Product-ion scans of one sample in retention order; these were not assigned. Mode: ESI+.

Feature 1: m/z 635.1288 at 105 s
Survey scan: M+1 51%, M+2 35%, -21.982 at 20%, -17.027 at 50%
{50.782, 23}
{63.174, 35}
{63.860, 30}
{71.440, 31}
{71.510, 32}
{93.453, 32}
{262.571, 34}
{271.677, 41}
{635.126, 100}

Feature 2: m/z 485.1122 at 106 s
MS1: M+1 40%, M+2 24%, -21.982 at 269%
{80.461, 2}
{91.784, 2}
{112.565, 2}
{211.465, 3}
{399.264, 3}
{485.113, 100}

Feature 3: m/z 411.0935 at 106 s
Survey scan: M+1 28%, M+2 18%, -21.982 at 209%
{52.904, 10}
{70.047, 11}
{71.028, 10}
{129.893, 12}
{411.095, 100}

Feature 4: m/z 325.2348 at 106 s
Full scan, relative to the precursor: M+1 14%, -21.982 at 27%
{93.874, 48}
{165.101, 48}
{236.934, 47}
{248.813, 55}
{302.060, 100}

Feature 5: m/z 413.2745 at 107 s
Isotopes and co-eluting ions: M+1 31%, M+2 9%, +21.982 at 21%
{157.035, 5}
{175.045, 100}
{313.273, 4}
{333.250, 6}
{413.274, 13}

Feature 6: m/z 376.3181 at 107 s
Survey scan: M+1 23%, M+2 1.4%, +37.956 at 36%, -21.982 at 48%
{64.918, 3}
{73.083, 3}
{91.058, 6}
{135.081, 7}
{152.135, 3}
{191.106, 8}
{209.118, 8}
{226.203, 3}
{376.318, 100}

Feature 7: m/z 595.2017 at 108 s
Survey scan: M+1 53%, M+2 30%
{59.061, 100}

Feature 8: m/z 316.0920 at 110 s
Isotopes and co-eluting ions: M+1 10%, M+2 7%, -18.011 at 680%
{223.064, 23}
{224.064, 61}
{225.043, 44}
{226.043, 100}
{227.022, 5}
{228.022, 13}
{256.264, 4}
{300.062, 54}

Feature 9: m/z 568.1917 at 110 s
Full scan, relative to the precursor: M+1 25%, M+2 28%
{57.930, 64}
{66.996, 76}
{195.948, 100}
{226.990, 83}
{336.761, 92}

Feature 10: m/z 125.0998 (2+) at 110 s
{51.223, 50}
{58.467, 48}
{58.829, 56}
{58.855, 48}
{61.393, 58}
{64.795, 49}
{84.045, 56}
{120.020, 100}
{129.346, 65}
{138.030, 93}
{152.957, 65}
{157.043, 73}

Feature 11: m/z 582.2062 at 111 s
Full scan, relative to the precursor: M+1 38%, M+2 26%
{62.983, 75}
{87.987, 63}
{91.058, 100}
{236.858, 72}
{297.957, 74}
{340.328, 71}
{462.105, 99}

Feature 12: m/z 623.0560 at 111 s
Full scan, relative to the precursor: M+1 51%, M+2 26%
{57.064, 74}
{92.005, 93}
{165.020, 86}
{272.902, 89}
{323.802, 100}

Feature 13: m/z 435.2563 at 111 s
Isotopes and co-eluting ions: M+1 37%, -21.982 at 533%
{52.963, 59}
{60.050, 73}
{104.993, 77}
{156.114, 90}
{268.876, 89}
{337.137, 100}

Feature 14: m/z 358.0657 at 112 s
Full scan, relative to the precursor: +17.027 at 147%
{73.048, 13}
{74.047, 5}
{91.058, 69}
{92.057, 16}
{92.062, 8}
{93.055, 19}
{135.080, 5}
{191.107, 16}
{282.054, 5}
{284.031, 9}
{286.013, 6}
{287.007, 14}
{288.007, 27}
{299.062, 15}
{300.062, 100}
{306.017, 6}
{358.069, 17}

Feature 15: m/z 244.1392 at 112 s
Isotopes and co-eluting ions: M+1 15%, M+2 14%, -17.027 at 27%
{101.009, 9}
{119.019, 100}
{137.030, 64}
{139.130, 4}
{142.035, 61}
{160.046, 22}
{161.066, 79}
{179.076, 76}
{228.041, 15}

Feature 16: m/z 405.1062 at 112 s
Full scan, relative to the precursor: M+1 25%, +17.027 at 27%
{53.067, 17}
{91.058, 100}
{100.075, 24}
{107.053, 46}
{117.943, 25}
{253.940, 23}
{268.196, 25}
{285.015, 30}

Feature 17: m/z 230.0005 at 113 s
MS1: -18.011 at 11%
{54.251, 86}
{63.784, 71}
{74.601, 69}
{77.588, 73}
{94.622, 96}
{111.707, 74}
{156.455, 89}
{169.841, 85}
{230.001, 100}

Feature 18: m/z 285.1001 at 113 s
{57.071, 5}
{71.086, 5}
{95.086, 5}
{225.043, 100}
{225.062, 42}
{226.044, 5}
{227.021, 12}
{227.040, 84}
{229.000, 5}
{229.020, 11}
{261.030, 5}
{268.978, 10}

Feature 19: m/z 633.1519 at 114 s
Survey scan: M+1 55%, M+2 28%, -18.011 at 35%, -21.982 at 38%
{55.192, 72}
{60.178, 73}
{78.396, 72}
{79.361, 83}
{86.320, 79}
{108.856, 82}
{110.125, 84}
{133.298, 90}
{140.417, 99}
{238.858, 87}
{314.480, 100}

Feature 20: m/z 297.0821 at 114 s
{73.048, 10}
{91.058, 20}
{225.042, 14}
{265.020, 6}
{266.999, 19}
{281.051, 27}
{283.030, 100}

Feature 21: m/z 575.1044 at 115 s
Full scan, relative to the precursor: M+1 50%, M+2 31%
{70.969, 86}
{79.976, 88}
{166.030, 93}
{170.045, 98}
{395.937, 100}
{554.253, 100}

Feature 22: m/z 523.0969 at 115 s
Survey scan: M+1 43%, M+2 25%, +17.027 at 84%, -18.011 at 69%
{57.068, 12}
{59.061, 65}
{91.058, 100}
{167.055, 45}
{210.130, 12}
{223.063, 21}
{225.044, 19}
{299.062, 15}
{387.018, 15}
{418.995, 90}
{429.931, 13}

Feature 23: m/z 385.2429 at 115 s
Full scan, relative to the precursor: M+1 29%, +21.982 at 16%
{55.776, 18}
{67.511, 24}
{68.420, 19}
{77.949, 22}
{81.844, 21}
{84.781, 20}
{97.399, 21}
{98.575, 26}
{110.322, 24}
{175.045, 100}
{182.915, 23}
{237.513, 21}

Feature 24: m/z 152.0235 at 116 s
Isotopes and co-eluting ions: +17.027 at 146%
{50.674, 65}
{53.699, 71}
{58.761, 75}
{92.163, 85}
{94.176, 85}
{97.402, 81}
{132.446, 100}
{138.803, 85}

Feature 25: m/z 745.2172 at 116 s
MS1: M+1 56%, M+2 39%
{56.187, 11}
{57.621, 12}
{59.061, 100}
{71.073, 12}
{80.850, 12}
{92.163, 13}
{123.723, 14}
{175.522, 15}
{217.721, 15}
{670.148, 16}

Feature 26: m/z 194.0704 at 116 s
{72.908, 31}
{105.056, 47}
{170.036, 56}
{170.055, 100}
{171.015, 40}
{171.031, 96}
{178.207, 44}

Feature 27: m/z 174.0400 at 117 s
{55.808, 13}
{59.968, 12}
{59.978, 13}
{65.829, 12}
{70.160, 13}
{70.293, 13}
{79.522, 15}
{86.461, 16}
{95.675, 17}
{126.646, 14}
{128.739, 15}
{169.035, 100}
{169.380, 16}

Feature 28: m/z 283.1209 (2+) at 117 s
{223.064, 54}
{225.043, 100}
{227.022, 11}
{301.059, 19}

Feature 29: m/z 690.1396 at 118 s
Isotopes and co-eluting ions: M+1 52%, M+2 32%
{74.054, 24}
{91.058, 66}
{139.994, 28}
{167.056, 49}
{223.185, 30}
{340.750, 33}
{427.007, 32}
{460.952, 64}
{478.963, 42}
{518.943, 33}
{534.969, 100}

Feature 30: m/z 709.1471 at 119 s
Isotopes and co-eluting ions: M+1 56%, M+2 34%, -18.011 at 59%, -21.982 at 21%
{55.966, 62}
{83.097, 70}
{180.123, 88}
{280.068, 94}
{413.421, 100}
{618.665, 91}

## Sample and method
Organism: Homo sapiens
Instrument: Thermo Scientific Q Exactive Orbitrap
Study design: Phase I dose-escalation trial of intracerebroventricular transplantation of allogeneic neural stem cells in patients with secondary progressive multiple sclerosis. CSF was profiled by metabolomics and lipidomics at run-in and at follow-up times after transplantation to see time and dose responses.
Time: 1 month after transplantation
Method: lipidomics positive mode
Material: cerebrospinal fluid
Treatment: intracerebroventricular transplantation of allogeneic neural stem cells
Clinical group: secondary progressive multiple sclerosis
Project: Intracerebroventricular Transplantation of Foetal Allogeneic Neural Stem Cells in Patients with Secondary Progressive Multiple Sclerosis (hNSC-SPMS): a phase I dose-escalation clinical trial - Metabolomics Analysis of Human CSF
